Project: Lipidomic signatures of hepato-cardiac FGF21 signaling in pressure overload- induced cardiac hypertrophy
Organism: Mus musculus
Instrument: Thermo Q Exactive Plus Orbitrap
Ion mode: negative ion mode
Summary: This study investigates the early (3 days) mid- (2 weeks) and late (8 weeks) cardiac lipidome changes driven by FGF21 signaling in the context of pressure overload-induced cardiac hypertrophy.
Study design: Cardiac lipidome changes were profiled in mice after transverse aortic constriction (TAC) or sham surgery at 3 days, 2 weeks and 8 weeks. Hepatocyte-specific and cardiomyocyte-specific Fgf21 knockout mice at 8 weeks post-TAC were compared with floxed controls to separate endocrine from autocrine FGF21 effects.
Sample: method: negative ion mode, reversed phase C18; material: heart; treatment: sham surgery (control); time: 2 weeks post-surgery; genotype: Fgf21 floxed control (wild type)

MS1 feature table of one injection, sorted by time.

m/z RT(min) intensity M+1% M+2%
164.8373 16.25 9.3e4 - -
157.0494 16.25 7.5e4 - -
177.9021 16.25 7.5e4 - -
720.5040 16.25 6.6e4 - -
285.2076 16.25 6.6e4 - -
231.0871 16.25 6.5e4 - -
168.8351 16.27 3.3e5 - -
172.8291 16.27 3.2e5 - -
242.1761 16.27 2.2e5 - -
162.8413 16.27 2.2e5 - -
259.9011 16.27 2.0e5 - -
187.0966 16.27 2.0e5 - -
202.8564 16.27 1.6e5 - -
173.0808 16.27 1.5e5 - -
174.8279 16.27 1.3e5 - -
244.8971 16.27 1.3e5 - -
245.1030 16.27 1.2e5 - -
162.8923 16.27 1.2e5 - -
747.4802 16.27 1.2e5 143 -
275.1658 16.27 1.2e5 - -
172.8309 16.27 1.1e5 - -
173.0444 16.27 1.1e5 - -
159.0651 16.27 1.1e5 - -
171.8842 16.27 1.1e5 - -
173.8680 16.27 1.0e5 - -
191.8558 16.27 9.8e4 - -
733.5104 16.27 8.3e4 - -
1179.8857 16.27 8.1e4 109 -
166.8339 16.27 7.7e4 - -
764.5196 16.27 7.3e4 104 -
166.8354 16.27 7.2e4 - -
217.8777 16.28 3.0e5 - -
191.8577 16.28 1.8e5 - -
218.8771 16.28 1.2e5 - -
193.8529 16.28 1.1e5 - -
199.8503 16.28 1.0e5 - -
219.8748 16.28 9.7e4 - -
174.8262 16.28 8.7e4 - -
737.4954 16.28 7.9e4 95 -
349.0137 16.28 7.3e4 - -
